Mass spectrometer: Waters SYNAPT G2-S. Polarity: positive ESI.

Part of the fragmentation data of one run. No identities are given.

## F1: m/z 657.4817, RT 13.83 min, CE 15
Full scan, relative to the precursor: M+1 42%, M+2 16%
Large [over 25%] at m/z 657.4822.
Small [up to 25%] at m/z 109.1021, 132.0918, 133.0886, 227.1976, 263.2687, 369.2470, 394.2240, 430.1259, 469.3725, 511.3098, 537.4887, 552.7333, 555.5456, 558.5637, 601.3611, 625.5446, 650.9592.

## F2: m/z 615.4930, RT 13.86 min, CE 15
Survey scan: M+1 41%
Large [over 25%] at m/z 615.4930.
Small [up to 25%] at m/z 201.1639, 223.1329, 223.1709, 227.1955, 227.2014, 250.2493, 264.2664, 265.2674, 277.2502, 282.2794, 313.2700, 314.2723, 349.3075, 397.2445, 457.3995, 527.4774, 601.5148.

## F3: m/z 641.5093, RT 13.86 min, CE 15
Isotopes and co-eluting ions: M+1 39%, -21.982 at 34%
Large [over 25%] at m/z 641.5084.
Small [up to 25%] at m/z 115.0733, 214.1416, 255.1741, 283.2635, 303.2245, 337.2725, 338.2782, 339.2926, 395.2489, 463.9223, 481.1468, 482.9512, 563.2725, 600.4680, 600.4798, 601.4772, 601.4896.

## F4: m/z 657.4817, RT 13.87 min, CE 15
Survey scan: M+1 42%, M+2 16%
Large [over 25%] at m/z 657.4785.
Small [up to 25%] at m/z 117.0699, 124.0984, 171.1107, 227.2015, 292.3026, 308.0269, 389.2665, 421.2203, 469.4034, 494.3669, 522.7093, 525.4202, 547.3300, 619.6934, 621.1575, 643.5306, 645.1119.

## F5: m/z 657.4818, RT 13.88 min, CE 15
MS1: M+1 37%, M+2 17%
Large [over 25%] at m/z 657.4785.
Small [up to 25%] at m/z 67.0545, 112.8978, 117.0708, 161.0980, 227.2008, 239.0913, 264.2664, 292.1833, 311.2212, 326.2139, 371.3546, 388.2969, 419.2263, 534.5501, 565.4919, 614.3734, 653.1639.

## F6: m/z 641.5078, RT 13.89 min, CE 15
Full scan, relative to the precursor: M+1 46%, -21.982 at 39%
Large [over 25%] at m/z 641.5089.
Small [up to 25%] at m/z 199.0988, 215.1832, 264.2686, 292.1339, 339.2923, 356.2265, 359.2538, 360.2581, 375.7933, 393.6817, 395.2030, 446.2392, 490.2724, 600.4701, 600.4819, 601.4909, 607.0755.

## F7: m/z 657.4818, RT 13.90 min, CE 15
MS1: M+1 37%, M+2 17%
Large [over 25%] at m/z 657.4828.
Small [up to 25%] at m/z 82.0676, 93.0700, 124.9753, 173.0960, 176.0912, 227.1991, 228.2032, 301.2555, 383.2358, 397.3024, 403.3376, 430.5225, 466.4726, 532.2606, 554.8153, 600.4778, 635.9739.

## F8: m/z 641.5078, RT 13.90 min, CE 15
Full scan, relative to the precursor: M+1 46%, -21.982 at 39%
Large [over 25%] at m/z 641.5089.
Small [up to 25%] at m/z 94.0740, 109.1022, 115.0762, 137.0099, 204.1823, 338.2733, 359.2600, 361.2727, 376.2656, 382.2816, 469.2474, 491.2217, 536.9943, 544.1795, 600.4771, 601.4751, 626.6224.

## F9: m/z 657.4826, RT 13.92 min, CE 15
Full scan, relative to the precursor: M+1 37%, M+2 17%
Large [over 25%] at m/z 657.4819.
Small [up to 25%] at m/z 117.0925, 119.0851, 137.0048, 153.1326, 179.1441, 220.8352, 227.2012, 285.2457, 362.3729, 395.2061, 454.9135, 496.8680, 507.4186, 561.3033, 601.9324, 639.2690, 641.4810.

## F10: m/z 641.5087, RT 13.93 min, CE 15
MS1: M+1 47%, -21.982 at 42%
Large [over 25%] at m/z 641.5081.
Small [up to 25%] at m/z 83.0839, 106.0402, 137.0085, 153.0034, 169.1232, 337.2737, 430.7426, 431.1417, 476.1540, 495.4569, 542.4269, 589.9752, 600.4822, 600.4991, 601.4869, 602.4728, 637.2583.

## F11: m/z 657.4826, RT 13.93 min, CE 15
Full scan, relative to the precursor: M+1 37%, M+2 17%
Large [over 25%] at m/z 227.2008, 657.4803, 657.4910.
Small [up to 25%] at m/z 117.0683, 119.0846, 246.1245, 264.1777, 275.1670, 313.2703, 317.9757, 369.3488, 375.4335, 447.2597, 481.2134, 510.4629, 556.2786, 600.1363, 643.5361.

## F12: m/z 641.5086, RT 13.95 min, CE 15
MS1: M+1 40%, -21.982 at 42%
Large [over 25%] at m/z 641.5082.
Small [up to 25%] at m/z 137.0079, 200.8651, 252.1985, 257.1858, 331.1578, 339.2760, 359.2276, 362.2635, 384.9193, 465.4849, 600.4660, 600.4780, 600.4905, 601.4785, 602.4820, 607.7223, 628.2097.

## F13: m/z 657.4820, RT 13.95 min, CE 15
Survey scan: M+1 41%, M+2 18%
Large [over 25%] at m/z 657.4820.
Small [up to 25%] at m/z 89.0586, 125.1319, 164.9276, 184.1218, 195.1129, 196.8877, 210.7977, 227.2005, 283.2577, 302.9667, 327.1964, 444.1812, 447.8017, 491.3989, 550.7617, 616.4957, 624.4356.

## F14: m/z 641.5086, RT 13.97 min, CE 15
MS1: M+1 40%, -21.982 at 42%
Large [over 25%] at m/z 641.5089.
Small [up to 25%] at m/z 95.0851, 139.0056, 337.2755, 516.0390, 600.4636, 600.4815, 601.4666, 601.4789, 605.7965, 607.6759.

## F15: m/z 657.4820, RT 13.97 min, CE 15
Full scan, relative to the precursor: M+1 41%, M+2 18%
Large [over 25%] at m/z 657.4840.
Small [up to 25%] at m/z 227.1998, 228.2025, 243.1332, 264.0996, 265.2685, 287.2638, 289.1585, 290.9746, 305.1719, 412.3165, 425.1393, 425.2489, 479.9181, 543.3079, 588.0966, 617.4526, 642.5167.

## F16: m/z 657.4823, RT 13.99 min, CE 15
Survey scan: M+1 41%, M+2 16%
Large [over 25%] at m/z 657.4813.
Small [up to 25%] at m/z 123.1156, 200.1210, 201.1304, 203.1823, 212.0805, 227.2006, 289.2169, 370.8139, 397.7222, 397.8986, 405.0298, 410.2906, 486.1941, 549.9139, 598.7415, 643.5543, 645.4851.

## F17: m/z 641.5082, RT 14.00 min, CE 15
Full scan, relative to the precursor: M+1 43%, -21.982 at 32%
Large [over 25%] at m/z 641.5084.
Small [up to 25%] at m/z 123.0667, 313.2719, 331.3023, 332.7353, 337.2705, 339.2867, 340.2889, 359.2557, 467.1423, 522.7854, 545.3457, 572.9935, 575.8300, 597.7150, 600.4800, 601.4825, 629.9308.

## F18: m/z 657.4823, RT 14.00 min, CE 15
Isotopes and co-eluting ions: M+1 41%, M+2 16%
Large [over 25%] at m/z 657.4785.
Small [up to 25%] at m/z 114.0376, 141.0917, 227.1997, 228.2005, 244.2182, 293.3006, 324.7852, 443.3279, 459.6666, 508.4494, 521.7527, 535.4666, 551.2769, 593.1871, 604.0244, 643.5660, 649.1500.

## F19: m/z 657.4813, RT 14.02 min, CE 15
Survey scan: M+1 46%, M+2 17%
Large [over 25%] at m/z 657.4804.
Small [up to 25%] at m/z 171.1112, 199.0926, 227.2014, 229.1432, 262.0400, 262.2488, 292.2988, 343.2036, 391.2740, 393.1249, 446.2574, 510.4570, 523.4642, 565.3308, 584.7570, 639.2831, 641.4697.

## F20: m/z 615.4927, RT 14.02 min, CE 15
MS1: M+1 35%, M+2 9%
Large [over 25%] at m/z 615.4914.
Small [up to 25%] at m/z 82.0727, 95.0846, 107.0843, 109.1000, 227.2006, 252.2654, 261.1298, 264.2692, 265.2700, 282.2740, 284.0335, 313.2734, 337.2725, 527.4713, 527.4830, 582.1696, 601.5167.

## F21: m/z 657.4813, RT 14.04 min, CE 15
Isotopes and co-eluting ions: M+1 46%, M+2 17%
Large [over 25%] at m/z 657.4802.
Small [up to 25%] at m/z 97.1023, 115.0741, 138.1037, 141.0696, 171.1421, 227.1994, 255.1549, 263.2549, 289.1409, 358.8274, 384.2486, 407.4219, 408.2664, 476.2594, 509.1115, 553.0195, 578.2410.

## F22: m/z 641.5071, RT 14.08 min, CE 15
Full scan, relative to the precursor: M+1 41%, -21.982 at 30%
Large [over 25%] at m/z 641.5084.
Small [up to 25%] at m/z 99.0834, 227.1971, 245.9022, 338.2773, 339.2867, 359.2523, 359.2610, 360.2579, 361.2752, 411.2718, 435.2895, 546.5165, 558.5383, 600.4818, 601.4667, 601.7912, 611.3853.

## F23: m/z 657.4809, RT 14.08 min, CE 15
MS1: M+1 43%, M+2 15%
Large [over 25%] at m/z 657.4810.
Small [up to 25%] at m/z 69.0705, 102.0654, 141.0739, 227.2004, 228.2004, 253.9709, 291.1908, 367.2947, 371.1414, 378.1824, 467.4045, 471.0197, 560.3156, 561.3076, 612.3160, 640.4073, 641.2749.

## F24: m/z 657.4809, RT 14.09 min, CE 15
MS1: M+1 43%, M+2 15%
Large [over 25%] at m/z 657.4830.
Small [up to 25%] at m/z 81.0303, 81.0691, 161.0941, 227.2013, 303.1213, 306.1767, 330.0907, 336.1656, 355.3322, 370.0070, 408.4665, 449.2479, 455.0222, 481.2025, 507.2247, 561.3083, 576.1650.

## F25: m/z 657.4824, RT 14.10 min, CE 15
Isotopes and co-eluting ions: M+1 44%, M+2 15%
Large [over 25%] at m/z 657.4823.
Small [up to 25%] at m/z 79.0540, 85.0296, 122.9270, 133.1032, 150.8389, 227.1994, 240.1854, 305.1614, 340.2960, 372.4088, 411.3168, 458.0043, 481.7531, 542.4677, 559.9288, 595.8994, 645.4783.

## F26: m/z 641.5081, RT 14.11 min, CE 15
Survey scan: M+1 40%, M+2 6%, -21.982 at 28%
Large [over 25%] at m/z 641.5067.
Small [up to 25%] at m/z 149.1345, 151.0232, 153.0717, 213.1666, 261.2173, 263.0391, 338.2764, 338.7495, 339.2886, 359.2531, 361.2723, 492.0520, 600.4815, 601.4896, 614.7896, 622.7515, 624.9556.

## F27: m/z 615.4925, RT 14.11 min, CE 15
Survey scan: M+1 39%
Large [over 25%] at m/z 615.4932.
Small [up to 25%] at m/z 138.0936, 175.1134, 192.0430, 227.2019, 228.2041, 247.2054, 250.2517, 253.2700, 264.2671, 282.2820, 313.2734, 337.2722, 527.4865, 587.4958, 600.6030, 601.5197, 602.2288.

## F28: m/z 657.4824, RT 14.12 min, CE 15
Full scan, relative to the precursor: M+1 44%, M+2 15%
Large [over 25%] at m/z 657.4836.
Small [up to 25%] at m/z 97.1008, 122.1021, 143.1038, 192.1446, 225.1119, 227.2006, 264.2646, 264.2751, 267.1769, 351.3517, 411.3033, 441.2559, 468.4099, 513.3420, 534.1309, 617.7228, 642.5773.

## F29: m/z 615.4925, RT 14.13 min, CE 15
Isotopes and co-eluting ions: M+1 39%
Large [over 25%] at m/z 615.4921.
Small [up to 25%] at m/z 81.0695, 89.0627, 105.0685, 121.1013, 145.1013, 203.1811, 227.1986, 250.2515, 252.2660, 264.2672, 265.2724, 311.2520, 337.2702, 337.2787, 445.2231, 541.6134, 545.4852.

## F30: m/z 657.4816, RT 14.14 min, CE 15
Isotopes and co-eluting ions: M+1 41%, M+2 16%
Large [over 25%] at m/z 657.4803.
Small [up to 25%] at m/z 96.9234, 159.9068, 185.1328, 227.1088, 227.2003, 248.1995, 252.0526, 277.2816, 432.3851, 442.9839, 495.4338, 531.8656, 579.6872, 619.4969, 625.5181, 626.5287, 651.4769.

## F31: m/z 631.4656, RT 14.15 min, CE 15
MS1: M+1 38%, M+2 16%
Large [over 25%] at m/z 264.2678, 631.4659.
Small [up to 25%] at m/z 93.0694, 252.2669, 265.2725, 268.2955, 282.2723, 282.2825, 329.1520, 339.2808, 382.3024, 425.7851, 434.3781, 489.2504, 518.2864, 528.3184.

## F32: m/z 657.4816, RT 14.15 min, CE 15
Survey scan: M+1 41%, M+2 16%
Large [over 25%] at m/z 657.4835.
Small [up to 25%] at m/z 106.0737, 115.0762, 156.0859, 185.1328, 227.1981, 227.8420, 228.2048, 234.1915, 240.1874, 290.2907, 341.2865, 481.4218, 492.4041, 573.0949, 590.5083, 600.4831, 623.4536.

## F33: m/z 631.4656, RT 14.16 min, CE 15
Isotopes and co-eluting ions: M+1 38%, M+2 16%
Large [over 25%] at m/z 264.2628, 264.2700, 631.4660.
Small [up to 25%] at m/z 121.0996, 125.0982, 133.1027, 149.1311, 168.0108, 218.1382, 265.2709, 266.2841, 268.3016, 282.2801, 292.2998, 329.2334, 367.2554, 543.4276, 598.5459.

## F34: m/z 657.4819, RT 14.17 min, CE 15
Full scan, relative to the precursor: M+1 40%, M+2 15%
Large [over 25%] at m/z 657.4813.
Small [up to 25%] at m/z 72.0374, 113.0574, 119.0863, 139.0790, 145.0991, 207.0538, 227.1993, 253.8613, 264.2653, 289.1609, 293.2126, 329.8941, 436.1526, 480.2941, 516.5428, 543.3365, 588.6231.

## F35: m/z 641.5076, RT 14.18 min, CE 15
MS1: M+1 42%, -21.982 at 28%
Large [over 25%] at m/z 641.5078.
Small [up to 25%] at m/z 95.0859, 137.0081, 245.1891, 319.2164, 339.2882, 340.2886, 360.2553, 361.2684, 407.3854, 565.3820, 600.0203, 600.4825, 601.4804, 601.4928, 614.9781, 617.4243, 625.5217.

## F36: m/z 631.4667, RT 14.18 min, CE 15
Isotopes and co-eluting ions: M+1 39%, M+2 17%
Large [over 25%] at m/z 264.2677, 631.4682.
Small [up to 25%] at m/z 181.1258, 252.2659, 265.2689, 282.2772, 283.2812, 313.2608, 335.2910, 385.1906, 461.1235, 590.4620, 614.6214, 615.8257.

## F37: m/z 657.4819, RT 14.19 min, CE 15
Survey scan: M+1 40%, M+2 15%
Large [over 25%] at m/z 657.4827.
Small [up to 25%] at m/z 115.0724, 201.0928, 227.1976, 235.8429, 286.1498, 304.1902, 330.2475, 373.1461, 391.1619, 398.3016, 402.0211, 411.3624, 471.2902, 512.1522, 531.3199, 582.5882, 592.6334.

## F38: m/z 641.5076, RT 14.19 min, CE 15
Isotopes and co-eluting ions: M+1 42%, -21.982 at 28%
Large [over 25%] at m/z 641.5084.
Small [up to 25%] at m/z 101.0230, 137.0088, 173.1337, 211.0961, 303.2279, 338.2750, 339.2886, 441.7778, 483.7785, 489.2746, 571.9070, 600.3356, 600.4759, 600.4896, 601.4796, 602.4808, 605.3124.

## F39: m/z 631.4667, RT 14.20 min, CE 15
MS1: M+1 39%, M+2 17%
Large [over 25%] at m/z 264.2687, 631.4658.
Small [up to 25%] at m/z 82.0633, 171.1249, 201.1647, 253.2740, 265.2627, 265.2707, 266.2789, 280.3146, 282.2800, 282.7302, 283.2779, 283.3279, 426.7148, 480.0831, 589.4537, 594.0975.

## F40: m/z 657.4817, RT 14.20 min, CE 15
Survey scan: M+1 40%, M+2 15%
Large [over 25%] at m/z 657.4813.
Small [up to 25%] at m/z 165.9541, 189.0172, 227.1985, 279.2386, 361.3934, 363.1058, 366.2715, 431.4386, 441.7912, 474.9768, 495.2881, 504.1218, 520.4702, 549.2159, 567.4434, 643.5545, 645.9227.

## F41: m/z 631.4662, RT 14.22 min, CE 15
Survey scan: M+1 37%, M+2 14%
Large [over 25%] at m/z 264.2674, 631.4634.
Small [up to 25%] at m/z 96.0872, 141.0705, 171.0992, 252.2652, 265.2700, 282.2786, 313.2735, 629.0124.

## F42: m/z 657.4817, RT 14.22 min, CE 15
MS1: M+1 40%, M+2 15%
Large [over 25%] at m/z 657.4816.
Small [up to 25%] at m/z 104.0893, 109.1016, 151.1107, 227.2020, 228.2034, 275.1742, 276.1837, 303.6953, 339.2886, 379.1821, 381.9040, 383.3040, 405.3947, 467.3738, 512.2063, 514.4201, 568.4099.

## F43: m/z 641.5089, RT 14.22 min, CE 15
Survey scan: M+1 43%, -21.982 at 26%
Large [over 25%] at m/z 641.5062.
Small [up to 25%] at m/z 71.0855, 232.8101, 264.2663, 279.2809, 289.1765, 337.2692, 337.2780, 339.2903, 359.2449, 359.2548, 432.3029, 509.6226, 513.0546, 553.4951, 566.5751, 600.4827, 601.4785.

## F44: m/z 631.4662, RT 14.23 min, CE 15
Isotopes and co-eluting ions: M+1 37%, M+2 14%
Large [over 25%] at m/z 264.2676, 631.4659.
Small [up to 25%] at m/z 252.2679, 265.2673, 265.2756, 266.2810, 268.3036, 282.2776, 291.0760, 339.2865, 368.3908, 589.4614, 594.3135, 614.6268.

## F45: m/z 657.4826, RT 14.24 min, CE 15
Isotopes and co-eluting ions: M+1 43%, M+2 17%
Large [over 25%] at m/z 657.4824.
Small [up to 25%] at m/z 83.8678, 120.1146, 187.7944, 211.1455, 227.2010, 229.9807, 312.7939, 321.2094, 364.7544, 376.4545, 420.1811, 491.4533, 510.4519, 544.3813, 576.8264, 645.8365, 648.9868.

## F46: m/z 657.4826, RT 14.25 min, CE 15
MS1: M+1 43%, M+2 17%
Large [over 25%] at m/z 657.4805.
Small [up to 25%] at m/z 132.0598, 207.0607, 210.1507, 227.1955, 227.2029, 261.3026, 264.2712, 317.0758, 345.1682, 401.2765, 459.1819, 473.9561, 478.0783, 502.2126, 507.5672, 624.4130, 644.3619.

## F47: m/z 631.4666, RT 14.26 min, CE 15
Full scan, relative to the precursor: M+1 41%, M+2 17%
Large [over 25%] at m/z 264.2669, 631.4650.
Small [up to 25%] at m/z 252.2695, 253.2696, 265.2700, 282.2791, 319.7495, 486.2092, 517.1548, 614.6205, 615.6136.

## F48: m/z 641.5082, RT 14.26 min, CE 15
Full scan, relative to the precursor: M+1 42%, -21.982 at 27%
Large [over 25%] at m/z 641.5078.
Small [up to 25%] at m/z 107.0854, 121.1028, 275.1613, 337.2752, 359.2445, 360.2565, 381.2704, 397.3829, 465.2391, 481.6914, 545.3355, 600.4758, 601.4827, 601.4952.

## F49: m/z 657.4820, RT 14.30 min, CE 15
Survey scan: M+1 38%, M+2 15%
Large [over 25%] at m/z 657.4803.
Small [up to 25%] at m/z 152.8159, 227.1956, 269.0957, 278.1734, 285.1589, 331.9475, 349.9368, 382.3762, 401.9058, 407.0825, 440.3173, 563.4359, 564.9823, 583.8710, 599.4474, 615.3047, 643.5420.

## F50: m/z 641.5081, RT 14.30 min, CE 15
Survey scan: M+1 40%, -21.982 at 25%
Large [over 25%] at m/z 641.5090.
Small [up to 25%] at m/z 280.2599, 283.2598, 331.0001, 337.2626, 337.2741, 338.2729, 359.2530, 361.2710, 454.2008, 471.1403, 488.8037, 495.0445, 600.4436, 600.4731, 600.4850, 601.4842, 607.9903.

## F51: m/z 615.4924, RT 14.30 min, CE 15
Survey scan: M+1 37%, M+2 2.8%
Large [over 25%] at m/z 615.4925.
Small [up to 25%] at m/z 123.1183, 153.0240, 202.9376, 228.2041, 250.2511, 264.2686, 282.2788, 337.2751, 345.2801, 359.2533, 401.3424, 423.6848, 527.4808, 545.4921, 571.2913, 601.5114, 603.2910.

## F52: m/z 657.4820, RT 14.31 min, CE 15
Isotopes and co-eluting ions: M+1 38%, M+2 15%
Large [over 25%] at m/z 657.4823.
Small [up to 25%] at m/z 108.9803, 115.0741, 119.0879, 177.1089, 227.1970, 228.2076, 233.0771, 257.1136, 264.2668, 295.1566, 313.0685, 359.1706, 398.2460, 409.3682, 443.8847, 449.5132, 489.0287.

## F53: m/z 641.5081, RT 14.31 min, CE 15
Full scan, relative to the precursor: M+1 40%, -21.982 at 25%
Large [over 25%] at m/z 641.5092.
Small [up to 25%] at m/z 264.2725, 304.2372, 337.2691, 339.2873, 493.1177, 537.3806, 545.3422, 600.4805, 601.4921.

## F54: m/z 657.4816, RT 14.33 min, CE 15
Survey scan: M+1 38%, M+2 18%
Large [over 25%] at m/z 657.4828.
Small [up to 25%] at m/z 105.0651, 148.1799, 159.0676, 183.8132, 334.6549, 345.3631, 415.3791, 433.5046, 497.8984, 506.4747, 567.4272, 582.1029, 600.3140, 610.5799, 620.0405, 634.0220, 642.2242.

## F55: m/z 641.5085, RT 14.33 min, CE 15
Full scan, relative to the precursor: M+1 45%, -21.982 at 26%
Large [over 25%] at m/z 641.5082.
Small [up to 25%] at m/z 121.1002, 135.1196, 137.0074, 218.9126, 255.2282, 317.7928, 337.2756, 409.3291, 433.2727, 480.5638, 488.4297, 505.4030, 511.9395, 598.0388, 600.4746, 601.4785, 623.2871.

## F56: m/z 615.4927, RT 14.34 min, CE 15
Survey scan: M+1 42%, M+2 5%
Large [over 25%] at m/z 615.4916.
Small [up to 25%] at m/z 79.0540, 109.0994, 119.0846, 145.1019, 227.1989, 252.2669, 264.2674, 282.2747, 337.2764, 458.3371, 480.0419, 527.4816, 532.0571, 591.3924, 601.4986, 601.5197, 602.1019.

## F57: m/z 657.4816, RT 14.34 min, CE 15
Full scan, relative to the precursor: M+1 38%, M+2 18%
Large [over 25%] at m/z 657.4799.
Small [up to 25%] at m/z 125.0620, 134.9202, 168.0889, 227.1969, 271.0963, 395.2794, 411.3041, 413.2922, 452.2049, 478.2347, 519.3118, 520.0050, 531.1630, 542.0471, 549.4548, 558.8689, 655.3721.

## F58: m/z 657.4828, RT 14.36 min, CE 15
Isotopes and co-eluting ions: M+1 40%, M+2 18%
Large [over 25%] at m/z 657.4826.
Small [up to 25%] at m/z 57.9573, 58.9399, 82.0401, 122.0580, 184.9186, 207.2468, 213.1595, 227.2007, 250.1015, 266.7728, 267.3075, 308.7925, 402.1042, 548.4310, 561.6782, 628.1384, 641.6359.

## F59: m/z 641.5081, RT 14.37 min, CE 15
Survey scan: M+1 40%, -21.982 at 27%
Large [over 25%] at m/z 641.5081.
Small [up to 25%] at m/z 95.0852, 283.2645, 286.2292, 337.2705, 339.2818, 362.2729, 485.5689, 521.4481, 549.3489, 571.0927, 574.6775, 600.4830, 601.4879, 602.4824, 624.2898, 627.5266, 638.2189.

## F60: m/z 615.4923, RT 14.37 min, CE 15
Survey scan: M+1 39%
Large [over 25%] at m/z 615.4921.
Small [up to 25%] at m/z 107.0847, 109.1006, 117.0716, 163.1165, 193.1565, 227.1983, 250.2547, 253.2704, 264.2659, 282.2751, 293.1907, 313.2789, 337.2715, 341.9286, 408.7888, 545.4861, 601.5139.
